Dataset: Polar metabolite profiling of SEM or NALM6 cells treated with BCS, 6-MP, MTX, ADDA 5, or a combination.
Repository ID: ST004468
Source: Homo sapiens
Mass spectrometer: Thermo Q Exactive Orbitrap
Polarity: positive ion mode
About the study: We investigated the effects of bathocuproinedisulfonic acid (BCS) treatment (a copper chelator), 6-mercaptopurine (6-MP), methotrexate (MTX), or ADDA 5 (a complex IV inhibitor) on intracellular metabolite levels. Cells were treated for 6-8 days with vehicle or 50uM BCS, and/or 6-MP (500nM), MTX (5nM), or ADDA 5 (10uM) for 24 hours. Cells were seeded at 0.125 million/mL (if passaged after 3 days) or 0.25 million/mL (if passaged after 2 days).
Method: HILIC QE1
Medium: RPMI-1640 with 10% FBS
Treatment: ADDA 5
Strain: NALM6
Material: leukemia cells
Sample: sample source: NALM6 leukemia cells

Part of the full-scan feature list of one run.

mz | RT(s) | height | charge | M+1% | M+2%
87.511 | 117 | 3.1e5 | - | - | -
605.549 | 117 | 3.0e5 | - | - | -
778.572 | 117 | 2.9e5 | - | - | -
86.950 | 117 | 2.8e5 | - | - | -
690.541 | 117 | 2.8e5 | - | - | -
87.175 | 117 | 2.7e5 | - | - | -
87.623 | 117 | 2.6e5 | - | - | -
844.651 | 117 | 2.6e5 | - | - | -
336.325 | 117 | 2.5e5 | - | - | -
776.550 | 117 | 2.5e5 | - | - | -
81.504 | 117 | 2.4e5 | - | - | -
87.509 | 117 | 2.4e5 | - | - | -
89.840 | 117 | 2.4e5 | - | - | -
438.971 | 117 | 2.2e5 | - | - | -
740.556 | 117 | 2.0e5 | - | - | -
81.617 | 117 | 1.6e5 | - | - | -
142.097 | 117 | 1.1e5 | - | - | -
453.368 | 119 | 6.4e5 | - | - | -
406.999 | 119 | 5.6e5 | - | - | -
692.557 | 119 | 5.2e5 | 1 | 40 | -
716.522 | 119 | 4.8e5 | - | - | -
299.161 | 119 | 3.9e5 | - | - | -
256.850 | 119 | 3.7e5 | - | - | -
812.671 | 119 | 2.9e5 | - | - | -
408.007 | 119 | 2.7e5 | - | - | -
501.114 | 119 | 2.6e5 | - | - | -
802.593 | 119 | 2.2e5 | - | - | -
805.555 | 119 | 2.1e5 | - | - | -
378.968 | 119 | 1.8e5 | - | - | -
87.174 | 119 | 1.6e5 | - | - | -
139.074 | 121 | 7.2e5 | - | - | -
163.097 | 121 | 6.6e5 | - | - | -
72.068 | 121 | 6.3e5 | - | - | -
124.123 | 121 | 6.2e5 | - | - | -
99.055 | 121 | 5.3e5 | - | - | -
295.190 | 121 | 4.5e5 | - | - | -
76.039 | 121 | 4.4e5 | - | - | -
255.122 | 122 | 5.1e5 | - | - | -
209.117 | 122 | 5.0e5 | - | - | -
237.112 | 122 | 4.3e5 | - | - | -
112.087 | 122 | 2.6e5 | - | - | -
102.091 | 122 | 2.0e5 | - | - | -
131.085 | 122 | 1.8e5 | - | - | -
329.004 | 124 | 6.9e5 | - | - | -
387.192 | 124 | 6.8e5 | - | - | -
532.084 | 124 | 6.7e5 | - | - | -
352.320 | 124 | 6.5e5 | - | - | -
269.210 | 124 | 5.9e5 | - | - | -
814.685 | 124 | 5.6e5 | 1 | 43 | -
272.221 | 124 | 5.2e5 | - | - | -
675.542 | 124 | 5.2e5 | - | - | -
254.211 | 124 | 5.2e5 | - | - | -
818.636 | 124 | 5.1e5 | - | - | -
465.343 | 124 | 4.8e5 | - | - | -
294.227 | 124 | 4.6e5 | - | - | -
278.094 | 124 | 4.5e5 | - | - | -
450.306 | 124 | 4.5e5 | - | - | -
731.605 | 124 | 4.1e5 | - | - | -
689.557 | 124 | 4.1e5 | - | - | -
343.187 | 124 | 4.1e5 | - | - | -
255.158 | 124 | 4.0e5 | - | - | -
221.117 | 124 | 3.8e5 | - | - | -
312.325 | 124 | 3.8e5 | - | - | -
267.195 | 124 | 3.6e5 | - | - | -
293.174 | 124 | 3.6e5 | - | - | -
251.200 | 124 | 3.4e5 | - | - | -
78.174 | 124 | 3.2e5 | - | - | -
502.243 | 124 | 3.0e5 | - | - | -
477.379 | 124 | 2.8e5 | - | - | -
354.336 | 124 | 2.6e5 | - | - | -
255.195 | 124 | 2.6e5 | - | - | -
409.280 | 124 | 2.4e5 | - | - | -
283.190 | 124 | 2.3e5 | - | - | -
305.268 | 124 | 2.2e5 | - | - | -
338.341 | 124 | 2.2e5 | - | - | -
295.226 | 124 | 2.0e5 | - | - | -
124.124 | 125 | 4.8e5 | - | - | -
119.085 | 125 | 4.7e5 | - | - | -
369.351 | 125 | 4.1e5 | - | - | -
445.245 | 125 | 4.0e5 | - | - | -
241.179 | 125 | 3.1e5 | - | - | -
115.075 | 125 | 2.7e5 | - | - | -
223.169 | 125 | 2.4e5 | - | - | -
239.163 | 125 | 2.4e5 | - | - | -
308.279 | 125 | 2.3e5 | - | - | -
294.263 | 125 | 2.2e5 | - | - | -
147.080 | 125 | 2.0e5 | - | - | -
269.174 | 125 | 1.7e5 | - | - | -
327.007 | 127 | 7.0e5 | - | - | -
356.014 | 127 | 6.5e5 | - | - | -
502.292 | 127 | 6.4e5 | - | - | -
277.200 | 127 | 5.1e5 | - | - | -
384.295 | 127 | 4.4e5 | - | - | -
195.138 | 127 | 4.2e5 | - | - | -
378.986 | 127 | 3.9e5 | - | - | -
237.184 | 127 | 3.9e5 | - | - | -
473.082 | 127 | 3.3e5 | - | - | -
276.195 | 127 | 3.2e5 | - | - | -
277.237 | 127 | 2.9e5 | - | - | -
240.195 | 127 | 2.9e5 | - | - | -
485.358 | 127 | 2.4e5 | - | - | -
193.122 | 127 | 2.2e5 | - | - | -
568.339 | 127 | 1.8e5 | - | - | -
223.132 | 127 | 1.7e5 | - | - | -
214.180 | 129 | 7.0e5 | - | - | -
208.169 | 129 | 6.6e5 | - | - | -
373.061 | 129 | 5.9e5 | - | - | -
318.054 | 129 | 5.6e5 | - | - | -
163.148 | 129 | 5.6e5 | - | - | -
269.138 | 129 | 5.4e5 | - | - | -
279.179 | 129 | 5.2e5 | - | - | -
494.323 | 129 | 5.2e5 | - | - | -
352.131 | 129 | 4.9e5 | - | - | -
294.115 | 129 | 4.3e5 | - | - | -
804.552 | 129 | 4.2e5 | - | - | -
225.196 | 129 | 4.1e5 | - | - | -
546.354 | 129 | 3.9e5 | - | - | -
258.206 | 129 | 3.9e5 | - | - | -
211.169 | 129 | 3.8e5 | - | - | -
193.158 | 129 | 3.8e5 | - | - | -
85.076 | 129 | 3.8e5 | - | - | -
517.120 | 129 | 3.6e5 | - | - | -
181.158 | 129 | 3.6e5 | - | - | -
482.323 | 129 | 3.4e5 | - | - | -
332.331 | 129 | 3.4e5 | - | - | -
227.164 | 129 | 3.4e5 | - | - | -
103.086 | 129 | 3.4e5 | - | - | -
370.235 | 129 | 3.3e5 | - | - | -
288.253 | 129 | 3.2e5 | - | - | -
608.385 | 129 | 3.1e5 | - | - | -
181.122 | 129 | 3.0e5 | - | - | -
310.221 | 129 | 2.8e5 | - | - | -
445.176 | 129 | 2.7e5 | - | - | -
326.253 | 129 | 2.7e5 | - | - | -
211.132 | 129 | 2.7e5 | - | - | -
272.185 | 129 | 2.5e5 | - | - | -
121.101 | 129 | 2.4e5 | - | - | -
410.373 | 129 | 2.3e5 | - | - | -
225.148 | 129 | 2.3e5 | - | - | -
126.102 | 129 | 2.0e5 | - | - | -
157.133 | 129 | 1.9e5 | - | - | -
123.117 | 129 | 1.8e5 | - | - | -
199.132 | 129 | 1.8e5 | - | - | -
213.148 | 129 | 1.7e5 | - | - | -
177.127 | 129 | 1.7e5 | - | - | -
192.138 | 130 | 5.7e5 | - | - | -
167.106 | 130 | 3.8e5 | - | - | -
202.143 | 130 | 2.1e5 | - | - | -
141.065 | 130 | 1.8e5 | - | - | -
395.994 | 132 | 4.2e5 | - | - | -
217.107 | 132 | 3.5e5 | - | - | -
427.095 | 132 | 2.8e5 | - | - | -
153.091 | 132 | 2.1e5 | - | - | -
101.034 | 132 | 1.7e5 | - | - | -
134.096 | 132 | 1.5e5 | - | - | -
242.174 | 133 | 6.4e5 | - | - | -
564.358 | 133 | 5.2e5 | - | - | -
366.242 | 133 | 5.2e5 | - | - | -
370.468 | 133 | 5.1e5 | - | - | -
529.048 | 133 | 5.1e5 | - | - | -
370.319 | 133 | 4.9e5 | - | - | -
370.089 | 133 | 4.1e5 | - | - | -
370.326 | 133 | 3.5e5 | - | - | -
236.127 | 133 | 3.2e5 | - | - | -
431.102 | 133 | 3.2e5 | - | - | -
163.132 | 133 | 3.1e5 | - | - | -
288.227 | 133 | 2.7e5 | - | - | -
200.164 | 133 | 2.4e5 | - | - | -
418.258 | 133 | 2.3e5 | - | - | -
314.195 | 133 | 1.8e5 | - | - | -
87.055 | 133 | 1.3e5 | - | - | -
146.096 | 135 | 6.5e5 | - | - | -
124.093 | 135 | 6.4e5 | - | - | -
240.159 | 135 | 3.5e5 | - | - | -
135.116 | 135 | 3.2e5 | - | - | -
238.089 | 135 | 2.6e5 | - | - | -
207.138 | 135 | 1.9e5 | - | - | -
158.117 | 135 | 1.6e5 | - | - | -
258.169 | 137 | 6.0e5 | - | - | -
370.235 | 137 | 5.9e5 | - | - | -
224.028 | 137 | 5.9e5 | - | - | -
219.056 | 137 | 5.8e5 | - | - | -
370.463 | 137 | 5.5e5 | - | - | -
190.122 | 137 | 5.4e5 | - | - | -
365.008 | 137 | 5.1e5 | - | - | -
92.567 | 137 | 4.9e5 | - | - | -
370.312 | 137 | 4.7e5 | - | - | -
367.005 | 137 | 4.6e5 | - | - | -
346.156 | 137 | 4.1e5 | - | - | -
243.206 | 137 | 4.1e5 | - | - | -
260.185 | 137 | 3.7e5 | - | - | -
315.264 | 137 | 3.4e5 | - | - | -
336.081 | 137 | 3.4e5 | - | - | -
420.275 | 137 | 3.2e5 | - | - | -
183.101 | 137 | 2.9e5 | - | - | -
208.133 | 137 | 2.1e5 | - | - | -
117.070 | 137 | 2.0e5 | - | - | -
132.080 | 137 | 1.9e5 | - | - | -
400.245 | 138 | 5.4e5 | - | - | -
370.228 | 138 | 5.1e5 | - | - | -
287.232 | 138 | 4.4e5 | - | - | -
180.101 | 138 | 4.1e5 | - | - | -
172.133 | 138 | 4.1e5 | - | - | -
506.086 | 138 | 4.0e5 | - | - | -
239.138 | 138 | 3.6e5 | - | - | -
228.159 | 138 | 3.6e5 | - | - | -
818.636 | 138 | 2.9e5 | - | - | -
367.245 | 138 | 2.4e5 | - | - | -
128.070 | 138 | 2.4e5 | - | - | -
420.029 | 138 | 2.0e5 | - | - | -
91.724 | 138 | 1.9e5 | - | - | -
580.470 | 138 | 1.9e5 | - | - | -
92.818 | 138 | 1.8e5 | - | - | -
124.050 | 140 | 5.4e5 | - | - | -
196.119 | 140 | 3.4e5 | - | - | -
382.237 | 140 | 3.4e5 | - | - | -
124.096 | 140 | 2.7e5 | - | - | -
280.092 | 140 | 2.5e5 | - | - | -
273.071 | 141 | 4.3e5 | - | - | -
404.075 | 141 | 2.8e5 | - | - | -
156.138 | 141 | 1.9e5 | - | - | -
838.628 | 141 | 1.7e5 | - | - | -
226.083 | 141 | 1.3e5 | - | - | -
151.050 | 143 | 2.8e5 | - | - | -
282.108 | 143 | 1.1e5 | - | - | -
347.084 | 145 | 5.7e5 | - | - | -
323.087 | 145 | 4.2e5 | - | - | -
227.019 | 145 | 3.1e5 | - | - | -
248.102 | 145 | 2.6e5 | - | - | -
117.066 | 145 | 2.4e5 | - | - | -
177.112 | 145 | 1.8e5 | - | - | -
288.289 | 145 | 1.7e5 | - | - | -
194.117 | 145 | 1.4e5 | - | - | -
351.082 | 145 | 1.4e5 | - | - | -
119.089 | 145 | 1.4e5 | - | - | -
278.120 | 145 | 1.2e5 | - | - | -
142.061 | 145 | 1.0e5 | - | - | -
240.063 | 146 | 7.1e5 | - | - | -
171.112 | 146 | 6.6e5 | - | - | -
241.081 | 146 | 6.0e5 | - | - | -
376.004 | 146 | 5.3e5 | - | - | -
311.048 | 146 | 4.7e5 | - | - | -
299.003 | 146 | 4.2e5 | - | - | -
147.055 | 146 | 3.1e5 | - | - | -
280.100 | 146 | 2.9e5 | - | - | -
253.081 | 146 | 2.5e5 | - | - | -
355.171 | 146 | 2.5e5 | - | - | -
364.060 | 146 | 1.8e5 | - | - | -
543.070 | 146 | 1.8e5 | - | - | -
234.076 | 146 | 1.7e5 | - | - | -
221.055 | 146 | 1.7e5 | - | - | -
261.048 | 146 | 1.5e5 | - | - | -
243.134 | 146 | 1.1e5 | - | - | -
681.482 | 146 | 1.1e5 | - | - | -
239.056 | 148 | 7.0e5 | - | - | -
404.030 | 148 | 5.0e5 | - | - | -
404.279 | 148 | 4.9e5 | - | - | -
535.021 | 148 | 4.3e5 | - | - | -
196.126 | 148 | 3.7e5 | - | - | -
338.097 | 148 | 3.4e5 | - | - | -
255.061 | 148 | 3.3e5 | - | - | -
164.082 | 148 | 3.2e5 | - | - | -
478.090 | 148 | 2.0e5 | - | - | -
179.070 | 148 | 2.0e5 | - | - | -
309.107 | 148 | 2.0e5 | - | - | -
150.078 | 148 | 1.9e5 | - | - | -
137.059 | 148 | 1.9e5 | - | - | -
450.096 | 148 | 1.8e5 | - | - | -
310.248 | 148 | 1.8e5 | - | - | -
314.097 | 148 | 8.5e4 | - | - | -
174.149 | 149 | 3.2e5 | - | - | -
136.075 | 149 | 2.3e5 | - | - | -
195.040 | 149 | 1.8e5 | - | - | -
210.012 | 149 | 1.4e5 | - | - | -
208.015 | 151 | 3.6e5 | - | - | -
517.048 | 151 | 1.1e5 | - | - | -
124.123 | 153 | 3.9e5 | - | - | -
163.050 | 153 | 2.0e5 | - | - | -
101.034 | 153 | 1.5e5 | - | - | -
324.064 | 154 | 5.2e5 | - | - | -
139.086 | 154 | 4.2e5 | - | - | -
389.060 | 154 | 3.5e5 | - | - | -
249.086 | 154 | 2.9e5 | - | - | -
212.149 | 154 | 2.9e5 | - | - | -
194.081 | 154 | 2.3e5 | - | - | -
311.087 | 154 | 2.0e5 | - | - | -
330.336 | 154 | 2.0e5 | - | - | -
147.091 | 154 | 1.8e5 | - | - | -
282.115 | 154 | 1.8e5 | - | - | -
240.180 | 154 | 1.7e5 | - | - | -
147.080 | 154 | 1.6e5 | - | - | -
341.117 | 154 | 1.5e5 | - | - | -
178.097 | 154 | 1.3e5 | - | - | -
191.081 | 154 | 1.2e5 | - | - | -
330.053 | 154 | 1.2e5 | - | - | -
213.058 | 156 | 2.9e5 | - | - | -
386.976 | 156 | 2.8e5 | - | - | -
167.069 | 156 | 2.2e5 | - | - | -
156.080 | 156 | 2.0e5 | - | - | -
251.121 | 156 | 1.6e5 | - | - | -
162.055 | 156 | 1.6e5 | - | - | -
117.102 | 156 | 1.5e5 | - | - | -
421.334 | 157 | 1.6e5 | - | - | -
236.102 | 157 | 1.5e5 | - | - | -
201.087 | 159 | 7.0e5 | - | - | -
340.144 | 159 | 4.8e5 | - | - | -
221.092 | 159 | 4.3e5 | - | - | -
227.175 | 159 | 3.2e5 | - | - | -
427.958 | 159 | 2.2e5 | - | - | -
140.034 | 159 | 2.1e5 | - | - | -
461.358 | 159 | 2.1e5 | - | - | -
150.068 | 159 | 1.6e5 | - | - | -
431.384 | 159 | 1.6e5 | - | - | -
259.088 | 159 | 1.4e5 | - | - | -
282.132 | 159 | 1.3e5 | - | - | -
269.076 | 161 | 6.4e5 | - | - | -
271.055 | 161 | 6.2e5 | - | - | -
167.071 | 161 | 6.0e5 | - | - | -
358.367 | 161 | 5.5e5 | - | - | -
475.073 | 161 | 5.3e5 | - | - | -
170.117 | 161 | 5.1e5 | - | - | -
160.075 | 161 | 5.0e5 | - | - | -
135.055 | 161 | 4.8e5 | - | - | -
193.077 | 161 | 4.8e5 | - | - | -
167.023 | 161 | 4.6e5 | - | - | -
167.140 | 161 | 4.5e5 | - | - | -
107.060 | 161 | 4.3e5 | - | - | -
295.092 | 161 | 4.1e5 | - | - | -
214.107 | 161 | 4.1e5 | - | - | -
444.379 | 161 | 4.1e5 | - | - | -
524.096 | 161 | 4.0e5 | - | - | -
224.102 | 161 | 3.7e5 | - | - | -
138.055 | 161 | 3.6e5 | - | - | -
119.060 | 161 | 3.5e5 | - | - | -
206.092 | 161 | 3.4e5 | - | - | -
254.107 | 161 | 3.4e5 | - | - | -
208.108 | 161 | 3.3e5 | - | - | -
283.078 | 161 | 3.3e5 | - | - | -
356.167 | 161 | 3.2e5 | - | - | -
289.129 | 161 | 2.8e5 | - | - | -
104.070 | 161 | 2.8e5 | - | - | -
207.076 | 161 | 2.8e5 | - | - | -
722.509 | 161 | 2.8e5 | - | - | -
188.128 | 161 | 2.7e5 | - | - | -
112.075 | 161 | 2.6e5 | - | - | -
352.059 | 161 | 2.6e5 | - | - | -
199.071 | 161 | 2.5e5 | - | - | -
142.122 | 161 | 2.3e5 | - | - | -
210.069 | 161 | 2.3e5 | - | - | -
120.044 | 161 | 2.3e5 | - | - | -
325.012 | 161 | 2.3e5 | - | - | -
124.075 | 161 | 2.2e5 | - | - | -
522.251 | 161 | 2.2e5 | - | - | -
381.171 | 161 | 2.2e5 | - | - | -
286.097 | 161 | 2.2e5 | - | - | -
419.112 | 161 | 2.1e5 | - | - | -
108.068 | 161 | 1.9e5 | - | - | -
664.456 | 161 | 1.9e5 | - | - | -
314.341 | 161 | 1.9e5 | - | - | -
748.579 | 161 | 1.9e5 | - | - | -
234.148 | 161 | 1.9e5 | - | - | -
484.253 | 161 | 1.8e5 | - | - | -
166.086 | 161 | 1.8e5 | - | - | -
521.990 | 161 | 1.8e5 | - | - | -
172.097 | 161 | 1.8e5 | - | - | -
771.607 | 161 | 1.7e5 | - | - | -
313.117 | 161 | 1.5e5 | - | - | -
412.389 | 161 | 1.5e5 | - | - | -
270.115 | 161 | 1.5e5 | - | - | -
569.040 | 161 | 1.4e5 | - | - | -
122.060 | 161 | 1.2e5 | - | - | -
234.037 | 161 | 1.2e5 | - | - | -
286.310 | 161 | 1.1e5 | - | - | -
181.026 | 162 | 3.7e5 | - | - | -
410.373 | 162 | 1.7e5 | - | - | -
708.511 | 162 | 1.4e5 | - | - | -
215.139 | 162 | 1.3e5 | - | - | -
72.068 | 164 | 5.4e5 | - | - | -
194.092 | 164 | 1.6e5 | - | - | -
245.099 | 164 | 1.3e5 | - | - | -
168.123 | 165 | 4.8e5 | - | - | -
239.102 | 165 | 2.0e5 | - | - | -
89.059 | 165 | 1.8e5 | - | - | -
428.384 | 165 | 1.8e5 | - | - | -
548.228 | 165 | 1.7e5 | - | - | -
159.157 | 165 | 1.6e5 | - | - | -
194.117 | 165 | 1.4e5 | - | - | -
376.986 | 165 | 1.1e5 | - | - | -
199.107 | 167 | 5.4e5 | - | - | -
266.113 | 167 | 4.9e5 | - | - | -
130.086 | 167 | 4.6e5 | - | - | -
397.089 | 167 | 3.4e5 | - | - | -
229.070 | 167 | 2.7e5 | - | - | -
252.105 | 167 | 2.7e5 | - | - | -
659.073 | 167 | 1.9e5 | - | - | -
367.059 | 167 | 1.5e5 | - | - | -
278.121 | 167 | 1.2e5 | - | - | -
537.191 | 169 | 2.5e5 | 1 | 45 | -
189.113 | 169 | 1.9e5 | - | - | -
135.101 | 169 | 1.2e5 | - | - | -
